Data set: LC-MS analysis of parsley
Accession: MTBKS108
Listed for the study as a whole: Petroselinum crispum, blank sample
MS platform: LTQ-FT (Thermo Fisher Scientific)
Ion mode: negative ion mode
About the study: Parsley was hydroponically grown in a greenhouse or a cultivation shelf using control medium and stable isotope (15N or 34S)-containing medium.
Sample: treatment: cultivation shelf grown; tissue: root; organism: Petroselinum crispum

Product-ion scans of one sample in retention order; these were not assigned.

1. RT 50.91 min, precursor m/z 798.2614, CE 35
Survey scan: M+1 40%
299.254	456
459.450	420
573.438	542
576.316	478
669.448	478
675.344	825
694.019	765
723.434	447
754.078	999
779.652	677

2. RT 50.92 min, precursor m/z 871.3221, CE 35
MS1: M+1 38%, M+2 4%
272.168	256
306.081	693
307.143	290
564.201	693
565.283	999
566.244	205
599.298	126
743.286	484
854.197	392
855.321	160

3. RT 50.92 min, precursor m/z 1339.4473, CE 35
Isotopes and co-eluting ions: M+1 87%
855.405	857
979.628	732
980.770	516
1225.660	999

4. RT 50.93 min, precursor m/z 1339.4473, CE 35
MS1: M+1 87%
669.387	203
775.622	318
836.714	803
837.392	595
1180.091	603
1310.556	999

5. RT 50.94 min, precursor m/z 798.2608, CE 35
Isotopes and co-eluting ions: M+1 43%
355.336	373
459.316	429
593.352	384
621.505	368
669.350	407
670.294	461
753.503	948
754.467	538
779.445	576
780.335	999

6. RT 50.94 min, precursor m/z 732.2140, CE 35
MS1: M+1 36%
587.241	97
588.282	45
605.275	71
606.391	67
669.373	999
687.148	27
688.384	26
701.232	16
702.352	12
714.540	11

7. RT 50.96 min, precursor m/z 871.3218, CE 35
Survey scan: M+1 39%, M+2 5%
254.079	126
272.074	298
306.105	629
307.184	296
564.272	621
565.242	999
566.355	165
742.392	142
743.290	446
854.251	356

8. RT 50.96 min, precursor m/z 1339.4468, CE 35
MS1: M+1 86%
675.500	999
792.073	383
981.461	550

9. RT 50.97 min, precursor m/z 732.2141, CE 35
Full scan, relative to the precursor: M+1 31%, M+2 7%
586.339	15
587.156	26
588.292	99
605.304	63
606.321	71
669.303	999
687.444	24
688.370	19
713.289	13
714.138	11

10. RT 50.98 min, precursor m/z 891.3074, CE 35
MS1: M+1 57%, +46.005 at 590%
337.260	44
339.248	46
515.136	77
533.210	92
545.316	90
695.282	999
696.280	219
843.074	130
873.178	215
874.233	48

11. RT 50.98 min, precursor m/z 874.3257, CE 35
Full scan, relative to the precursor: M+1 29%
272.134	437
306.175	623
307.106	371
308.154	304
564.237	487
565.297	684
566.254	999
567.316	604
744.337	610
745.325	507

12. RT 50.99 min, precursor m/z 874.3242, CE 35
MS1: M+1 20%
272.152	284
306.126	522
307.087	214
308.150	375
564.292	598
565.269	544
566.252	999
744.338	506
745.283	162
855.260	364

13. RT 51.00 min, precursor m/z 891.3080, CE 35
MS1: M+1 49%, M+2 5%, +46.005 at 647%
339.289	33
455.129	31
485.164	39
515.137	66
533.265	82
545.288	71
695.291	999
696.341	71
843.040	139
873.167	212

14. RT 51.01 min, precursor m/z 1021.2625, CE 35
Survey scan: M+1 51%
470.514	587
715.815	739
724.207	369
749.297	763
834.478	280
890.509	744
893.897	294
904.399	224
976.930	231
978.250	999

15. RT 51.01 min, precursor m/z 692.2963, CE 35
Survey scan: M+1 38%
461.438	430
475.451	905
528.268	747
540.141	974
547.266	340
563.658	685
570.392	267
643.325	586
648.385	999
674.464	630

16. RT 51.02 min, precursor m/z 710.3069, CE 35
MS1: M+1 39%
330.947	588
514.399	422
533.502	633
547.328	724
548.640	741
563.958	475
649.446	530
692.469	999
693.648	625
695.030	839

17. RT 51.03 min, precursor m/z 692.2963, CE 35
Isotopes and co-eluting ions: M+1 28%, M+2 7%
253.162	84
396.305	54
515.561	56
563.379	162
586.645	109
610.833	127
648.395	539
674.360	200
676.768	999
678.031	106

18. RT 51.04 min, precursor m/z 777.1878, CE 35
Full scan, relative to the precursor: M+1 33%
571.331	27
705.290	197
732.177	179
733.282	999

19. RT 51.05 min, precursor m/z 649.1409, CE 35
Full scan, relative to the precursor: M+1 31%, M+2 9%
294.074	111
322.959	280
463.330	331
473.297	614
474.263	790
517.587	126
578.498	239
587.046	125
605.326	999
631.705	100

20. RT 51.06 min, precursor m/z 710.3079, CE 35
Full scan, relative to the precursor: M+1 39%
272.234	484
275.034	629
353.343	595
504.012	697
561.121	994
578.502	449
614.394	999
680.307	574
691.615	865
692.459	599

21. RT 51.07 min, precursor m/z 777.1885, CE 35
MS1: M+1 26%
571.359	19
705.313	175
732.751	87
733.387	999

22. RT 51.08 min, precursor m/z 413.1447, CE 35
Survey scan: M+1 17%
179.101	78
194.054	150
209.042	999

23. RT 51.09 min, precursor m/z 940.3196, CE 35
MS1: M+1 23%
537.874	331
561.688	364
764.446	401
778.239	272
792.275	264
821.709	295
896.247	293
908.438	237
917.920	269
922.192	999

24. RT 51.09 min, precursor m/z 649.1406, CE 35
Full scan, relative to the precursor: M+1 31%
387.336	195
473.323	999
559.497	226
570.462	138
597.475	331
606.470	321
619.001	146
627.954	312
631.755	192
636.188	320

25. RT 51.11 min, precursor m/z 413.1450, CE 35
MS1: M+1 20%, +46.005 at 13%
179.107	72
194.006	165
209.115	999

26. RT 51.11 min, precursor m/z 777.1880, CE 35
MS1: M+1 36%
571.219	18
572.274	25
705.415	104
706.367	198
733.477	301
734.290	999

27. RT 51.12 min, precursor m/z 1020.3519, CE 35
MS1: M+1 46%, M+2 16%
638.976	737
693.343	999
857.703	646
891.672	249
958.104	604
987.488	693
990.427	913
1005.648	197

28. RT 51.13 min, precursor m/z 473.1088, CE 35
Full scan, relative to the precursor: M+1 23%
268.033	156
269.063	999
270.132	39
293.228	10
311.115	18
323.189	11
413.222	144

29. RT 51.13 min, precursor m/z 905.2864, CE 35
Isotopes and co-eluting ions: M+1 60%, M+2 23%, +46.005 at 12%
339.210	13
373.224	12
517.337	81
547.354	41
709.294	67
857.307	25
875.326	999
887.413	71

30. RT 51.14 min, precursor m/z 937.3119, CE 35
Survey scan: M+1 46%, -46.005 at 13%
569.717	161
589.191	273
693.336	214
741.091	759
755.835	202
759.223	166
761.267	295
785.449	155
907.434	367
919.378	999

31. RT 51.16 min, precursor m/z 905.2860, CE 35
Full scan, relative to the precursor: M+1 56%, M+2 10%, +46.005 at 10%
339.225	10
373.099	12
517.297	93
547.294	48
709.317	43
857.259	19
875.439	999
887.429	62

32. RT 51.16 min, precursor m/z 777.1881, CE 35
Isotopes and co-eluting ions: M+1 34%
543.276	23
571.707	24
705.239	228
706.362	163
733.383	576
734.379	999

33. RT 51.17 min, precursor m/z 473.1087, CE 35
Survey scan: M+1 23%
268.079	164
269.047	999
270.171	30
311.187	13
323.168	14
335.130	13
413.196	157

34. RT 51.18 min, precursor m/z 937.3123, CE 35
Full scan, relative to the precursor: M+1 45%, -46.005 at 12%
579.375	255
597.754	220
599.514	266
741.289	880
757.255	345
889.680	247
893.352	210
907.443	944
917.289	238
919.115	999

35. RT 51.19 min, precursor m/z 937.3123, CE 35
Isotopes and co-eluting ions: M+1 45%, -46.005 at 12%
520.124	421
538.448	888
790.458	417
850.783	368
893.731	331
894.476	999
907.566	518
908.317	446
915.954	594
923.566	648

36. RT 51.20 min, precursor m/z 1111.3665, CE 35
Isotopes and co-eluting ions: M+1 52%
555.123	999
902.264	718
913.307	363
937.694	346
1011.093	519
1023.136	236
1025.123	324
1066.501	310
1067.528	910
1093.381	969

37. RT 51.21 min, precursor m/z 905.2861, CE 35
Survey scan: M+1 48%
517.219	90
518.253	32
547.250	55
548.237	16
709.270	21
857.323	17
875.347	999
876.338	606
887.358	60
888.374	42

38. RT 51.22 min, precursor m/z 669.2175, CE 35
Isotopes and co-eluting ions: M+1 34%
295.218	71
309.155	114
311.129	999
313.223	95
324.179	74
325.136	88
327.202	201
339.225	293
639.360	173
651.376	167

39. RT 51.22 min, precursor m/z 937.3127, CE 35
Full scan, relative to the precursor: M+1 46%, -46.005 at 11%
531.073	354
538.150	999
592.402	366
742.614	539
805.376	355
850.800	527
851.977	439
894.359	379
908.311	676
919.661	651

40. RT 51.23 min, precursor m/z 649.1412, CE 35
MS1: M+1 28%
328.033	286
500.875	629
505.202	253
585.184	456
589.011	503
604.511	579
605.637	261
620.258	410
627.508	999
634.387	754

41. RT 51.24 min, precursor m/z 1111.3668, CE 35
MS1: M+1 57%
487.576	761
505.485	509
729.241	371
745.448	665
765.068	999
949.225	365
989.205	544
994.568	883
1067.711	608
1093.401	448

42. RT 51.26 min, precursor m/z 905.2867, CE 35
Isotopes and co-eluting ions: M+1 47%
373.208	14
517.290	87
518.379	16
547.276	56
709.305	26
857.321	18
875.393	999
876.352	393
887.319	55
888.362	30

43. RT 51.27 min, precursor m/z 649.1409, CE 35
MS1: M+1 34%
295.048	290
399.270	293
452.361	214
589.236	999
604.651	267
607.304	309
614.395	288
627.422	439
631.004	672
631.705	411

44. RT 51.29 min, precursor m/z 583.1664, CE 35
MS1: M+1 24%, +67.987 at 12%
216.079	631
251.241	428
265.163	456
344.354	318
354.891	305
383.186	999
401.276	430
417.371	369
537.023	413
564.142	701

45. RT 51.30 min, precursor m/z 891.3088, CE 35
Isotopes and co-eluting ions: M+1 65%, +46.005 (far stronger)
337.200	47
371.230	39
413.238	34
455.061	36
515.181	145
533.170	74
695.280	999
843.135	51
846.449	39
873.072	703

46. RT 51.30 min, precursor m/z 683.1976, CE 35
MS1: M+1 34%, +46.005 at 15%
297.099	107
309.254	81
311.079	685
327.195	126
338.132	184
341.178	396
353.190	999
609.258	169
639.285	432
665.330	229

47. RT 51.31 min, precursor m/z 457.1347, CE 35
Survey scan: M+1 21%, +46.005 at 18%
295.168	290
325.197	207
327.286	553
367.069	280
369.136	183
397.344	999
411.310	250
413.256	234
415.218	921
439.107	291

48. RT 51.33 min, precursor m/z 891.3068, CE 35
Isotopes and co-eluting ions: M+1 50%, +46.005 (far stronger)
371.212	33
413.186	36
455.191	31
515.142	130
533.150	50
695.289	999
843.195	39
846.575	49
872.446	121
873.294	677

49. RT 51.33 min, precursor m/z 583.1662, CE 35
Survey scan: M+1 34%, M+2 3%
283.266	162
369.304	180
383.379	999
385.011	385
401.302	496
451.207	327
520.357	158
538.896	263
547.659	405
553.422	491

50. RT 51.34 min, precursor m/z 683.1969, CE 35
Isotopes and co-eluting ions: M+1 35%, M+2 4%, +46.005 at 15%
294.089	89
309.188	107
311.232	588
327.139	122
338.225	223
341.223	392
353.241	999
609.411	145
639.300	412
665.267	139

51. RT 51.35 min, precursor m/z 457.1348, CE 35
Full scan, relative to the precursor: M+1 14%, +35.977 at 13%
242.146	110
295.280	278
349.270	100
361.421	178
377.235	107
395.272	129
397.224	999
411.200	177
413.427	628
439.215	440

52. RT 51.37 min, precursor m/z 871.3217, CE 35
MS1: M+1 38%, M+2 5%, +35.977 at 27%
272.124	252
306.197	450
564.293	999
596.352	155
597.353	318
598.354	239
741.380	197
742.450	462
852.388	338
853.395	284

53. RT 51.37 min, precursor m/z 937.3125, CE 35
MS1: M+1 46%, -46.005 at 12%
502.969	177
549.319	341
742.346	374
743.502	661
851.128	324
894.711	420
895.436	999
908.101	269
909.357	297
921.286	519

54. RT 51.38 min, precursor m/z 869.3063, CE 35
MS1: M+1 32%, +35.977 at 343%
272.187	157
304.152	66
306.102	217
561.194	67
562.322	160
564.280	413
596.335	999
739.792	78
740.432	529
851.373	566

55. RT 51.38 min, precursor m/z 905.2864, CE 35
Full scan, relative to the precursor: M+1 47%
517.205	37
518.274	60
547.215	25
548.259	49
667.268	53
711.267	38
876.356	999
877.363	568
888.351	57
889.432	51

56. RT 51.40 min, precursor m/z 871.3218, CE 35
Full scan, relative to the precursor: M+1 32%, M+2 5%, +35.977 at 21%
272.130	373
306.067	593
563.555	199
564.294	999
597.330	500
598.330	264
741.328	306
742.271	632
852.346	407
853.386	276

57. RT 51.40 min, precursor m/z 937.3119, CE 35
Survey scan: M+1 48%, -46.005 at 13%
272.737	350
742.425	887
743.454	999
801.341	285
810.323	258
851.423	437
895.122	796
909.322	495
921.019	605
921.631	557

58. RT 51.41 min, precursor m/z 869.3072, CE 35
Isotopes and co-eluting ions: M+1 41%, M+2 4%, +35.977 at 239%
272.152	201
306.196	299
561.296	105
562.374	210
564.344	426
595.840	350
596.452	999
740.364	753
824.462	92
851.298	845

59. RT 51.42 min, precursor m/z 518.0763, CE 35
359.132	333
371.234	146
373.192	999
397.289	354
412.227	40
414.326	106
440.174	585
474.172	887
484.067	62
490.134	87

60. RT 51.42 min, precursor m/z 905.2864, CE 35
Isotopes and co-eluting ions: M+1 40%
517.283	74
518.336	73
548.313	43
667.353	67
711.380	90
875.728	128
876.403	999
877.372	711
888.417	99
889.425	84

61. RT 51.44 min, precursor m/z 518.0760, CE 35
359.120	423
371.252	131
373.162	999
397.142	470
412.271	61
414.226	110
440.157	643
474.123	996
484.196	67
490.162	112

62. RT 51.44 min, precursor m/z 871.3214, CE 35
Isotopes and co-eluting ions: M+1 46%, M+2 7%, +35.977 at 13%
254.103	117
272.130	259
291.230	102
306.099	482
564.231	999
565.252	172
597.761	127
598.428	236
742.314	449
853.238	340

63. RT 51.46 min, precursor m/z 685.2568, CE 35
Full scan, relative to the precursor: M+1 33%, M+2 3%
254.196	256
272.098	416
306.130	200
311.095	343
556.070	122
564.205	999
640.816	151
641.458	385
653.251	717
667.271	309

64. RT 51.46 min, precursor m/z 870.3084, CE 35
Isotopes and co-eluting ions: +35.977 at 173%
272.115	174
306.119	243
562.152	285
564.324	281
596.248	999
597.298	257
740.279	574
741.427	178
851.303	617
852.325	235

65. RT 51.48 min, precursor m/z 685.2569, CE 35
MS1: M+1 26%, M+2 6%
254.007	228
272.110	392
306.135	179
311.123	193
556.264	130
564.221	999
640.726	122
641.420	264
653.249	437
667.372	146

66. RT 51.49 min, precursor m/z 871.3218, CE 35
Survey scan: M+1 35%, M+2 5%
254.049	137
272.109	356
291.276	128
306.115	601
564.208	999
565.243	118
598.276	367
742.287	504
853.260	358
854.320	82

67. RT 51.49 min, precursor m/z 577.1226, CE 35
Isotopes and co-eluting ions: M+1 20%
203.146	17
373.116	999
515.330	11

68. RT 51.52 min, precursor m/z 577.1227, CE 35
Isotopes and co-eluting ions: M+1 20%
203.074	21
373.082	999
497.469	13

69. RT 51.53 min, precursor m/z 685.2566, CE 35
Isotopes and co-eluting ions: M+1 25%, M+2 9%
254.120	270
272.187	275
523.466	314
524.444	173
564.383	428
565.365	999
642.219	229
653.225	327
654.319	898
668.249	251

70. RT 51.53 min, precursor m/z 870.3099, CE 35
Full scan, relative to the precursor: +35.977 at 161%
272.173	163
306.084	280
562.281	304
564.281	303
596.252	999
597.269	302
740.362	740
825.362	292
851.350	800
852.421	180

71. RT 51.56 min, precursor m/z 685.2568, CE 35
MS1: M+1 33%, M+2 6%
254.120	193
272.255	248
523.445	843
524.478	240
557.398	274
564.290	207
565.387	940
653.315	190
654.282	999
668.310	254

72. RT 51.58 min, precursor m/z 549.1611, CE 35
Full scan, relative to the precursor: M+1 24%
239.059	510
283.121	999
315.134	369
327.148	508
341.246	354
359.191	762
383.256	173
505.340	295
517.183	278
534.216	904

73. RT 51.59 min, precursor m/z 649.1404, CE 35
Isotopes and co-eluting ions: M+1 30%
272.000	88
273.174	96
473.440	999
474.363	143
512.428	88
606.439	300
627.822	441
628.428	174
631.411	269
632.328	210

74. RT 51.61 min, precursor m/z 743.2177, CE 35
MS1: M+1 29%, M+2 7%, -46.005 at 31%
306.153	179
327.164	269
368.319	379
545.148	412
563.086	246
699.130	999
701.417	177
712.471	222
713.485	232
725.003	319

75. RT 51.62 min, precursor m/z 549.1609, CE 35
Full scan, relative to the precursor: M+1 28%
239.107	473
283.064	996
297.209	108
315.150	348
327.188	327
341.155	430
359.130	721
505.335	380
517.240	292
534.298	999

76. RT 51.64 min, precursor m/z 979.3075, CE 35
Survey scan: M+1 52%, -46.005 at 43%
443.724	283
606.358	279
611.239	385
781.713	295
783.399	913
930.989	302
933.470	419
955.779	310
960.409	313
961.445	999

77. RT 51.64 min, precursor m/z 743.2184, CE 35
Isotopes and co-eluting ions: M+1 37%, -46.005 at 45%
327.319	260
339.209	148
367.221	422
368.177	172
373.262	416
545.191	231
561.384	134
563.269	189
699.393	999
725.236	704

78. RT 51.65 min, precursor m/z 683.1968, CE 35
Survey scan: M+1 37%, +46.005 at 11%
311.040	900
312.145	191
338.169	241
339.132	213
341.172	525
342.244	198
353.190	999
354.186	508
639.344	270
640.408	329

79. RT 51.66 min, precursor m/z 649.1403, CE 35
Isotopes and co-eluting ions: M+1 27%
375.896	109
473.456	999
474.422	415
587.455	107
590.300	183
605.297	247
606.417	276
628.036	131
631.442	524
632.277	295

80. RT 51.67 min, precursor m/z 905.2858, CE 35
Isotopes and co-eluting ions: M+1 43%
373.256	13
517.213	88
547.333	44
665.429	14
709.216	14
857.381	16
875.326	999
887.381	68

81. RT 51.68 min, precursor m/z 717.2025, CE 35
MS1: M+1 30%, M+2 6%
269.106	354
311.114	12
431.194	20
447.161	64
545.217	999
563.257	880
597.340	21
672.427	18
673.356	71
699.357	98

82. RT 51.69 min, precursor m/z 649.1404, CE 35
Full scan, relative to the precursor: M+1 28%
471.226	212
473.397	318
474.427	865
475.432	870
591.512	384
605.348	330
607.294	363
615.419	263
632.625	999
633.371	588

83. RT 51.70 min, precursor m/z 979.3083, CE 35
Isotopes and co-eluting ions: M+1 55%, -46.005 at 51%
299.309	372
503.220	425
589.333	551
771.271	367
783.029	636
783.643	482
905.276	408
931.048	354
935.092	880
961.063	999

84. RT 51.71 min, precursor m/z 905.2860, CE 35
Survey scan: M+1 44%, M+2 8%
373.265	19
517.292	83
547.243	51
665.297	10
709.233	14
857.311	18
875.362	999
887.360	56

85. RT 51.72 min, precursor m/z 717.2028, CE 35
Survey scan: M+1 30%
269.098	298
431.186	13
447.325	59
545.249	999
563.219	850
597.340	20
631.008	14
672.381	14
673.340	67
699.300	88

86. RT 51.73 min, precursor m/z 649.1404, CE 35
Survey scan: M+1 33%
272.159	175
411.225	114
473.652	102
474.365	282
475.339	999
562.480	92
563.470	102
589.464	124
607.568	140
633.486	225

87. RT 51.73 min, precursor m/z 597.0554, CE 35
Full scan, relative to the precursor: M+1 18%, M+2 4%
283.115	48
493.196	23
511.208	517
553.144	999
579.149	38

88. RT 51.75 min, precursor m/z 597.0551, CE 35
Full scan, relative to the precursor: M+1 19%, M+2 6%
283.055	41
327.112	18
493.203	11
511.119	509
551.229	14
553.108	999
579.092	46

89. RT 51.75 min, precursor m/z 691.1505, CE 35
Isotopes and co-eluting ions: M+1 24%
417.275	312
527.212	424
545.372	406
563.145	573
646.151	810
647.537	999
649.289	499
661.250	313
672.402	410
673.453	563

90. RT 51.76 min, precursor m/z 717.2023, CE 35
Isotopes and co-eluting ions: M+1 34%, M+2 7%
269.081	389
270.181	49
447.205	73
545.234	999
546.215	281
563.231	852
564.237	247
673.256	66
699.313	85
700.331	33

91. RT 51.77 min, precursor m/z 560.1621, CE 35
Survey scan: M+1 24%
217.247	349
229.212	601
274.300	520
332.266	541
399.087	369
513.790	474
516.368	999
521.580	476
537.665	454
545.320	606

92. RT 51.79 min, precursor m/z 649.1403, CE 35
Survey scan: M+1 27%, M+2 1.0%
473.493	703
563.434	115
588.449	356
589.371	999
604.374	85
605.563	422
606.706	84
607.376	341
630.614	166
631.521	252

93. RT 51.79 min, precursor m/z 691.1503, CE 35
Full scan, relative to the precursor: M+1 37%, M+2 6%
528.572	408
529.365	316
545.198	425
563.136	240
631.414	272
646.634	999
647.407	750
659.445	370
660.968	405
673.369	751

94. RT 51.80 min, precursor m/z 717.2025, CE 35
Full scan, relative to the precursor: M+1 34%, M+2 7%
269.081	418
270.165	52
447.234	80
545.214	999
546.294	318
563.236	969
564.316	331
673.273	60
699.247	81
700.314	35

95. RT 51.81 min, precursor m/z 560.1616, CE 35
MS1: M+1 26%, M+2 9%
195.902	402
216.854	405
221.257	310
361.431	309
438.451	275
440.332	537
514.436	280
516.366	999
529.236	519
542.269	605

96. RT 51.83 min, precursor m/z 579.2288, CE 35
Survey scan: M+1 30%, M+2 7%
189.091	152
285.154	303
374.180	351
375.176	999
490.333	234
493.442	302
533.375	596
535.215	922
561.021	188
564.401	272

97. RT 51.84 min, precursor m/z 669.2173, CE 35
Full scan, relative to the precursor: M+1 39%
309.157	119
311.054	999
313.173	88
324.135	86
325.251	109
327.140	194
339.141	288
606.339	100
639.244	224
651.266	150

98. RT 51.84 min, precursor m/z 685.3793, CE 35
254.260	89
272.177	198
306.118	93
477.506	104
522.607	309
523.449	917
564.275	999
623.365	78
653.343	525
667.444	175

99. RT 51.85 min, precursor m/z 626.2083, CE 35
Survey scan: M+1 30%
417.243	89
449.483	142
457.317	71
481.309	298
482.468	133
489.662	62
523.568	92
536.988	77
563.322	999
608.296	81

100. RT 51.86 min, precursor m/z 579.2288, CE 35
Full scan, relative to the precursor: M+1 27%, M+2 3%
285.162	25
373.299	34
374.080	25
375.242	32
417.496	22
533.395	176
535.419	999
543.632	23
560.357	25
561.509	27
